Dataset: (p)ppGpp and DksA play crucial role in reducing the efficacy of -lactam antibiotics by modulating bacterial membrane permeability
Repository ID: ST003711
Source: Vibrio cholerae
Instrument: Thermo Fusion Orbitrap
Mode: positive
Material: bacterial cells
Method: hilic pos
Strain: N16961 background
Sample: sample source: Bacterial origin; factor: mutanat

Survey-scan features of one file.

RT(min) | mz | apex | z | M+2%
0.22 | 374.6556 | 6.0e3 | - | -
0.25 | 454.1711 | 6.7e3 | - | -
0.25 | 269.2112 | 5.6e3 | - | -
0.37 | 839.6044 | 6.1e3 | - | -
0.40 | 310.8475 | 5.5e3 | - | -
0.43 | 314.7989 | 5.2e3 | - | -
0.49 | 204.9276 | 6.1e3 | - | -
0.49 | 538.1628 | 5.7e3 | - | -
0.49 | 792.7902 | 5.3e3 | - | -
0.52 | 323.2986 | 6.6e3 | - | -
0.52 | 388.3423 | 6.4e3 | - | -
0.55 | 290.2691 | 6.9e3 | - | -
0.55 | 217.1071 | 6.3e3 | - | -
0.55 | 199.2057 | 6.0e3 | - | -
0.55 | 876.5079 | 6.0e3 | - | -
0.58 | 445.1202 | 7.5e3 | - | -
0.60 | 409.2716 | 7.0e3 | - | -
0.60 | 659.4399 | 6.5e3 | - | -
0.60 | 264.2534 | 6.2e3 | - | -
0.60 | 139.0754 | 5.6e3 | - | -
0.63 | 139.1482 | 7.1e3 | - | -
0.63 | 327.0081 | 5.8e3 | - | -
0.63 | 860.5339 | 5.4e3 | - | -
0.66 | 199.0012 | 5.2e3 | - | -
0.69 | 139.0503 | 6.7e3 | - | -
0.69 | 967.1778 | 5.2e3 | - | -
0.72 | 481.6244 | 6.5e3 | - | -
0.72 | 511.1943 | 5.7e3 | - | -
0.75 | 118.1227 | 6.0e3 | - | -
0.75 | 197.8733 | 5.6e3 | - | -
0.75 | 873.4776 | 5.3e3 | - | -
0.78 | 199.2057 | 5.4e3 | - | -
0.81 | 427.3784 | 7.1e3 | - | -
0.81 | 131.0816 | 5.3e3 | - | -
0.87 | 401.1524 | 5.5e4 | - | -
0.87 | 663.4537 | 5.3e4 | 1 | -
0.87 | 508.3187 | 1.2e4 | - | -
0.90 | 357.2402 | 5.6e4 | - | -
0.90 | 583.3046 | 4.8e4 | - | -
0.90 | 452.3947 | 4.7e4 | - | -
0.90 | 509.2546 | 4.2e4 | - | -
0.90 | 519.1792 | 3.6e4 | - | -
0.90 | 563.2074 | 2.8e4 | - | -
0.90 | 347.3157 | 1.7e4 | - | -
0.93 | 548.3465 | 7.7e4 | - | -
0.93 | 732.5178 | 6.3e4 | - | -
0.93 | 777.5388 | 5.2e4 | 1 | -
0.93 | 401.2665 | 4.8e4 | - | -
0.93 | 539.2764 | 4.2e4 | - | -
0.93 | 576.3777 | 3.1e4 | - | -
0.93 | 553.2809 | 2.8e4 | - | -
0.93 | 363.3106 | 2.7e4 | - | -
0.93 | 813.5046 | 2.6e4 | - | -
0.93 | 708.5169 | 1.5e4 | - | -
0.96 | 779.5558 | 7.8e4 | - | -
0.96 | 577.5195 | 7.8e4 | - | -
0.96 | 778.5595 | 7.2e4 | - | -
0.96 | 743.4836 | 7.1e4 | - | -
0.96 | 706.5024 | 4.8e4 | - | -
0.96 | 311.2581 | 4.6e4 | - | -
0.96 | 762.5275 | 4.1e4 | - | -
0.96 | 603.5350 | 2.8e4 | - | -
0.96 | 807.5211 | 2.6e4 | - | -
0.96 | 704.4865 | 2.0e4 | - | -
0.99 | 683.4637 | 5.2e4 | - | -
0.99 | 733.4425 | 4.9e4 | - | -
0.99 | 495.4408 | 4.3e4 | - | -
0.99 | 754.5218 | 2.1e4 | - | -
0.99 | 780.5385 | 1.7e4 | - | -
1.02 | 797.4136 | 4.3e4 | 1 | -
1.02 | 605.3230 | 3.4e4 | - | -
1.05 | 662.4757 | 7.6e4 | - | -
1.05 | 568.5663 | 6.9e4 | - | -
1.05 | 364.3419 | 3.9e4 | - | -
1.05 | 133.1012 | 2.4e4 | - | -
1.05 | 823.4285 | 1.6e4 | - | -
1.08 | 408.3677 | 7.2e4 | - | -
1.08 | 407.3016 | 6.7e4 | - | -
1.08 | 348.3109 | 6.4e4 | - | -
1.08 | 518.3109 | 5.9e4 | - | -
1.08 | 350.3264 | 5.2e4 | - | -
1.08 | 353.1962 | 4.9e4 | - | -
1.08 | 499.2689 | 4.5e4 | - | -
1.11 | 489.3184 | 8.2e4 | - | -
1.11 | 118.0652 | 7.9e4 | - | -
1.11 | 331.2842 | 7.6e4 | - | -
1.11 | 105.8996 | 7.3e4 | - | -
1.11 | 445.2934 | 7.1e4 | - | -
1.11 | 299.1488 | 6.6e4 | - | -
1.11 | 380.3370 | 6.3e4 | - | -
1.11 | 307.2268 | 6.2e4 | - | -
1.11 | 391.2229 | 5.9e4 | - | -
1.11 | 434.6411 | 5.3e4 | - | -
1.11 | 263.1277 | 5.2e4 | - | -
1.11 | 105.0700 | 4.3e4 | - | -
1.11 | 91.0543 | 3.9e4 | - | -
1.11 | 400.2126 | 3.3e4 | - | -
1.11 | 355.2842 | 3.1e4 | - | -
1.11 | 235.1482 | 1.5e4 | - | -
1.14 | 494.2531 | 8.2e4 | - | -
1.14 | 686.4627 | 8.0e4 | - | -
1.14 | 450.3798 | 6.2e4 | - | -
1.14 | 593.4429 | 5.9e4 | 2 | -
1.14 | 526.4097 | 5.8e4 | - | -
1.14 | 517.2794 | 5.6e4 | - | -
1.14 | 528.2948 | 5.0e4 | - | -
1.14 | 732.5467 | 4.4e4 | - | -
1.14 | 776.5759 | 3.8e4 | - | -
1.14 | 515.2641 | 2.8e4 | - | -
1.14 | 110.6285 | 2.7e4 | - | -
1.17 | 725.5206 | 8.0e4 | 2 | -
1.17 | 747.5335 | 7.5e4 | - | -
1.17 | 703.5073 | 7.5e4 | 2 | -
1.17 | 637.4680 | 7.3e4 | - | -
1.17 | 615.4549 | 7.1e4 | - | -
1.17 | 431.2072 | 7.0e4 | - | -
1.17 | 667.4780 | 6.2e4 | - | -
1.17 | 645.4655 | 5.6e4 | - | -
1.17 | 623.4524 | 5.5e4 | - | -
1.17 | 551.1439 | 5.4e4 | - | -
1.17 | 495.3084 | 5.1e4 | - | -
1.17 | 297.1334 | 4.5e4 | - | -
1.17 | 288.2532 | 4.4e4 | - | -
1.17 | 256.2635 | 4.3e4 | - | -
1.17 | 579.4266 | 3.4e4 | - | -
1.17 | 443.2774 | 3.3e4 | - | -
1.17 | 534.3077 | 2.6e4 | - | -
1.20 | 429.1911 | 4.6e4 | - | -
1.20 | 548.3935 | 3.6e4 | 3 | -
1.23 | 500.2983 | 8.8e4 | - | -
1.23 | 469.1627 | 8.2e4 | - | -
1.23 | 447.2012 | 6.8e4 | - | -
1.23 | 547.3010 | 4.5e4 | - | -
1.23 | 577.7438 | 4.1e4 | 3 | -
1.23 | 285.2424 | 4.0e4 | - | -
1.23 | 459.2495 | 3.6e4 | - | -
1.23 | 563.4038 | 3.5e4 | - | -
1.23 | 592.4197 | 2.9e4 | - | -
1.23 | 505.2539 | 2.6e4 | - | -
1.23 | 755.5308 | 2.5e4 | 2 | -
1.23 | 123.0805 | 2.0e4 | - | -
1.23 | 858.1011 | 1.3e4 | - | -
1.26 | 529.3846 | 8.7e4 | - | -
1.26 | 345.1311 | 8.5e4 | - | -
1.26 | 457.2559 | 5.5e4 | - | -
1.26 | 114.8928 | 4.7e4 | - | -
1.26 | 357.1312 | 2.7e4 | - | -
1.26 | 244.1908 | 2.4e4 | - | -
1.26 | 872.5457 | 2.2e4 | - | -
1.26 | 252.1886 | 1.0e4 | - | -
1.29 | 670.4678 | 5.4e4 | - | -
1.29 | 403.1729 | 4.3e4 | - | -
1.29 | 115.0754 | 1.4e4 | - | -
1.32 | 732.5185 | 5.6e4 | - | -
1.32 | 748.5125 | 4.1e4 | - | -
1.32 | 549.4877 | 2.4e4 | - | -
1.34 | 274.3284 | 8.1e4 | - | -
1.34 | 523.3323 | 7.9e4 | - | -
1.34 | 354.3368 | 7.2e4 | - | -
1.34 | 434.2662 | 6.9e4 | - | -
1.34 | 300.2897 | 5.4e4 | - | -
1.34 | 585.3749 | 5.1e4 | - | -
1.34 | 272.2952 | 3.9e4 | - | -
1.34 | 346.2226 | 3.9e4 | - | -
1.34 | 393.2400 | 3.8e4 | 1 | -
1.34 | 315.1341 | 3.3e4 | - | -
1.34 | 348.2745 | 2.9e4 | - | -
1.34 | 834.5487 | 2.8e4 | - | -
1.34 | 328.3211 | 2.7e4 | - | -
1.34 | 428.2774 | 2.6e4 | - | -
1.34 | 437.2665 | 2.5e4 | - | -
1.34 | 680.4836 | 2.4e4 | - | -
1.34 | 606.3710 | 1.9e4 | - | -
1.34 | 284.2950 | 1.8e4 | - | -
1.34 | 409.2352 | 1.7e4 | - | -
1.34 | 318.1913 | 1.7e4 | - | -
1.34 | 276.2532 | 1.2e4 | - | -
1.37 | 474.2593 | 8.7e4 | - | -
1.37 | 468.2719 | 8.5e4 | - | -
1.37 | 502.2906 | 7.9e4 | - | -
1.37 | 583.2554 | 7.6e4 | - | -
1.37 | 288.2534 | 7.3e4 | 1 | -
1.37 | 462.2972 | 7.0e4 | - | -
1.37 | 390.3580 | 7.0e4 | - | -
1.37 | 442.2563 | 6.3e4 | - | -
1.37 | 388.2540 | 5.6e4 | - | -
1.37 | 418.3887 | 4.3e4 | - | -
1.37 | 242.2842 | 4.3e4 | - | -
1.37 | 300.2020 | 4.2e4 | - | -
1.37 | 522.2826 | 4.1e4 | - | -
1.37 | 401.3487 | 4.0e4 | - | -
1.37 | 321.1310 | 3.8e4 | - | -
1.37 | 672.4079 | 2.8e4 | - | -
1.37 | 365.1573 | 2.2e4 | - | -
1.37 | 156.1384 | 1.7e4 | - | -
1.37 | 764.5438 | 1.2e4 | - | -
1.40 | 528.1887 | 8.5e4 | - | -
1.40 | 514.2306 | 4.3e4 | - | -
1.43 | 239.1489 | 2.8e4 | - | -
1.43 | 277.1047 | 2.5e4 | - | -
1.43 | 203.2230 | 1.5e4 | - | -
1.43 | 453.3435 | 1.3e4 | - | -
1.43 | 566.4277 | 8.5e3 | - | -
1.46 | 140.0020 | 7.8e4 | - | -
1.46 | 181.0285 | 7.5e4 | 1 | -
1.46 | 195.1227 | 4.0e4 | - | -
1.46 | 233.0786 | 3.0e4 | - | -
1.46 | 316.2232 | 2.8e4 | - | -
1.46 | 165.0509 | 2.4e4 | - | -
1.46 | 218.9433 | 2.3e4 | - | -
1.46 | 330.2388 | 1.7e4 | - | -
1.46 | 215.2230 | 1.6e4 | - | -
1.46 | 194.1176 | 1.6e4 | - | -
1.46 | 174.1601 | 1.5e4 | - | -
1.46 | 120.9663 | 1.4e4 | - | -
1.46 | 578.2973 | 1.4e4 | - | -
1.46 | 280.1403 | 1.1e4 | - | -
1.46 | 200.0230 | 1.1e4 | - | -
1.46 | 104.9924 | 7.1e3 | - | -
1.46 | 346.2337 | 7.0e3 | - | -
1.49 | 234.9172 | 4.4e4 | - | -
1.49 | 138.9384 | 2.9e4 | - | -
1.49 | 138.0914 | 2.0e4 | - | -
1.49 | 299.1983 | 1.8e4 | - | -
1.49 | 158.0125 | 1.8e4 | - | -
1.49 | 271.1306 | 1.7e4 | - | -
1.49 | 220.9015 | 1.1e4 | - | -
1.49 | 289.1414 | 1.1e4 | - | -
1.49 | 299.0945 | 9.3e3 | - | -
1.49 | 184.1445 | 6.5e3 | - | -
1.49 | 215.1254 | 6.0e3 | - | -
1.49 | 98.9755 | 5.8e3 | - | -
1.49 | 736.5125 | 5.6e3 | - | -
1.52 | 338.6880 | 4.0e4 | - | -
1.52 | 410.6233 | 3.6e4 | - | -
1.52 | 297.1326 | 3.2e4 | - | -
1.52 | 264.7555 | 2.6e4 | - | -
1.52 | 189.0524 | 2.3e4 | - | -
1.52 | 738.5281 | 1.7e4 | 1 | -
1.52 | 202.2166 | 1.7e4 | - | -
1.52 | 544.5116 | 1.6e4 | - | -
1.52 | 340.6856 | 1.5e4 | - | -
1.52 | 378.6752 | 1.5e4 | - | -
1.52 | 134.0812 | 1.5e4 | - | -
1.52 | 151.0966 | 1.4e4 | - | -
1.52 | 546.5088 | 1.2e4 | - | -
1.52 | 452.6078 | 1.2e4 | - | -
1.52 | 466.5844 | 1.2e4 | - | -
1.52 | 437.6424 | 1.1e4 | - | -
1.52 | 236.9153 | 1.1e4 | - | -
1.52 | 618.4441 | 9.3e3 | - | -
1.52 | 490.5480 | 9.2e3 | - | -
1.52 | 528.5379 | 9.2e3 | - | -
1.52 | 634.4185 | 8.5e3 | - | -
1.52 | 721.5062 | 8.2e3 | - | -
1.52 | 297.2401 | 7.7e3 | - | -
1.52 | 196.9524 | 7.6e3 | - | -
1.52 | 100.0758 | 6.9e3 | - | -
1.52 | 564.4806 | 6.6e3 | - | -
1.52 | 513.5725 | 6.2e3 | - | -
1.52 | 268.8315 | 6.1e3 | - | -
1.52 | 548.5064 | 6.1e3 | - | -
1.52 | 711.4945 | 6.0e3 | - | -
1.52 | 969.1745 | 5.3e3 | - | -
1.55 | 336.6907 | 6.3e4 | - | -
1.55 | 394.6493 | 3.4e4 | - | -
1.55 | 313.2139 | 3.1e4 | - | -
1.55 | 470.5791 | 2.5e4 | - | -
1.55 | 468.5818 | 2.4e4 | - | -
1.55 | 484.5559 | 2.3e4 | - | -
1.55 | 396.6467 | 2.3e4 | - | -
1.55 | 188.8252 | 2.1e4 | - | -
1.55 | 130.1591 | 2.1e4 | - | -
1.55 | 116.8910 | 1.8e4 | - | -
1.55 | 398.6441 | 1.5e4 | - | -
1.55 | 488.5506 | 1.5e4 | - | -
1.55 | 560.4857 | 1.5e4 | - | -
1.55 | 297.0584 | 1.5e4 | - | -
1.55 | 472.5764 | 1.5e4 | - | -
1.55 | 414.6181 | 1.4e4 | - | -
1.55 | 542.5143 | 1.4e4 | - | -
1.55 | 176.8753 | 1.1e4 | - | -
1.55 | 694.3738 | 9.4e3 | - | -
1.55 | 347.7358 | 9.1e3 | - | -
1.55 | 616.4472 | 8.3e3 | - | -
1.55 | 71.0857 | 7.9e3 | - | -
1.55 | 304.7428 | 7.4e3 | - | -
1.55 | 910.3811 | 7.4e3 | - | -
1.55 | 456.6024 | 7.3e3 | - | -
1.55 | 116.0707 | 7.1e3 | - | -
1.55 | 116.0529 | 6.8e3 | - | -
1.55 | 365.7073 | 6.6e3 | - | -
1.55 | 168.1231 | 5.8e3 | - | -
1.55 | 927.3162 | 5.5e3 | - | -
1.55 | 862.5309 | 5.5e3 | - | -
1.58 | 186.8283 | 2.9e4 | - | -
1.58 | 412.6206 | 2.8e4 | - | -
1.58 | 244.7869 | 2.5e4 | - | -
1.58 | 122.9246 | 2.5e4 | - | -
1.58 | 322.7140 | 2.1e4 | - | -
1.58 | 558.4884 | 1.2e4 | - | -
1.58 | 495.6009 | 9.8e3 | - | -
1.58 | 380.6725 | 9.7e3 | - | -
1.58 | 454.6050 | 9.6e3 | - | -
1.58 | 251.9494 | 9.4e3 | - | -
1.58 | 511.5749 | 8.6e3 | - | -
1.58 | 526.5406 | 8.5e3 | - | -
1.58 | 439.6394 | 8.5e3 | - | -
1.58 | 391.2844 | 8.5e3 | - | -
1.58 | 505.1834 | 8.4e3 | - | -
1.58 | 430.2437 | 7.7e3 | - | -
1.58 | 345.7386 | 7.0e3 | - | -
1.58 | 530.5350 | 6.9e3 | - | -
1.58 | 302.7456 | 6.7e3 | - | -
1.58 | 636.4158 | 6.6e3 | - | -
1.58 | 435.6451 | 6.3e3 | - | -
1.58 | 273.8032 | 6.3e3 | - | -
1.58 | 287.2219 | 6.1e3 | - | -
1.58 | 139.1482 | 6.0e3 | - | -
1.58 | 571.5310 | 5.6e3 | - | -
1.58 | 889.4520 | 5.4e3 | - | -
1.58 | 270.8285 | 5.3e3 | - | -
1.61 | 262.7580 | 5.7e4 | - | -
1.61 | 260.7609 | 5.4e4 | - | -
1.61 | 334.6935 | 4.4e4 | - | -
1.61 | 484.2542 | 3.3e4 | 1 | -
1.61 | 231.0994 | 2.8e4 | - | -
1.61 | 246.7840 | 2.8e4 | - | -
1.61 | 318.7196 | 2.7e4 | - | -
1.61 | 486.5531 | 2.3e4 | - | -
1.61 | 139.9147 | 2.2e4 | - | -
1.61 | 392.6518 | 1.9e4 | - | -
1.61 | 408.6262 | 1.8e4 | - | -
1.61 | 261.0736 | 1.6e4 | - | -
1.61 | 363.7097 | 1.6e4 | - | -
1.61 | 287.7798 | 1.5e4 | - | -
1.61 | 289.7772 | 1.5e4 | - | -
1.61 | 248.7814 | 1.2e4 | - | -
1.61 | 562.4833 | 1.0e4 | - | -
1.61 | 79.9899 | 1.0e4 | - | -
1.61 | 421.6684 | 9.5e3 | - | -
1.61 | 885.4581 | 9.4e3 | - | -
1.61 | 620.4417 | 8.5e3 | - | -
1.61 | 280.0967 | 8.3e3 | - | -
1.61 | 324.7116 | 7.3e3 | - | -
1.61 | 402.2125 | 7.1e3 | - | -
1.61 | 474.5739 | 6.7e3 | - | -
1.61 | 172.8515 | 6.7e3 | - | -
1.61 | 602.4706 | 6.4e3 | - | -
1.61 | 419.6712 | 6.3e3 | - | -
1.61 | 423.6658 | 6.3e3 | - | -
1.61 | 924.3578 | 5.4e3 | - | -
1.64 | 114.8939 | 4.6e4 | - | -
1.64 | 320.7167 | 4.2e4 | - | -
1.64 | 69.0449 | 1.2e4 | - | -
1.64 | 446.2386 | 1.2e4 | - | -
1.64 | 170.8544 | 9.7e3 | - | -
1.64 | 866.5251 | 9.4e3 | - | -
1.64 | 908.3837 | 9.4e3 | - | -
1.64 | 882.4991 | 9.1e3 | - | -
1.64 | 100.1122 | 8.7e3 | - | -
1.64 | 878.5052 | 8.0e3 | - | -
1.64 | 887.4546 | 8.0e3 | - | -
1.64 | 903.4291 | 7.7e3 | - | -
1.64 | 294.1196 | 7.1e3 | - | -
1.64 | 126.0663 | 6.8e3 | - | -
1.64 | 884.4964 | 6.0e3 | - | -
1.64 | 306.7401 | 5.5e3 | - | -
1.67 | 817.7142 | 3.3e4 | - | -
1.67 | 815.7167 | 2.3e4 | - | -
1.67 | 819.7110 | 2.3e4 | - | -
1.67 | 840.6404 | 2.2e4 | - | -
1.67 | 96.9219 | 2.2e4 | - | -
1.67 | 353.2224 | 2.1e4 | - | -
1.67 | 821.7082 | 2.0e4 | - | -
1.67 | 838.6436 | 2.0e4 | - | -
1.67 | 836.6458 | 1.9e4 | - | -
1.67 | 803.7371 | 1.9e4 | - | -
1.67 | 245.0996 | 1.5e4 | - | -
1.67 | 801.7399 | 1.5e4 | - | -
1.67 | 861.5696 | 1.3e4 | - | -
1.67 | 820.6718 | 1.3e4 | - | -
1.67 | 822.6692 | 1.3e4 | - | -
1.67 | 490.2648 | 1.3e4 | - | -
1.67 | 824.6665 | 1.2e4 | - | -
1.67 | 845.5956 | 1.2e4 | - | -
1.67 | 176.0376 | 1.2e4 | - | -
1.67 | 843.5986 | 1.2e4 | - | -
1.67 | 859.5726 | 1.2e4 | - | -
1.67 | 842.6377 | 1.2e4 | - | -
1.67 | 857.5754 | 1.1e4 | - | -
1.67 | 681.4836 | 1.0e4 | - | -
1.67 | 863.5670 | 1.0e4 | - | -
1.67 | 286.1033 | 9.8e3 | - | -
1.67 | 880.5019 | 9.5e3 | - | -
1.67 | 823.7054 | 6.3e3 | - | -
1.67 | 108.0557 | 5.9e3 | - | -
1.70 | 775.8551 | 7.7e4 | - | -
1.70 | 777.8523 | 5.7e4 | - | -
1.70 | 773.8580 | 5.4e4 | - | -
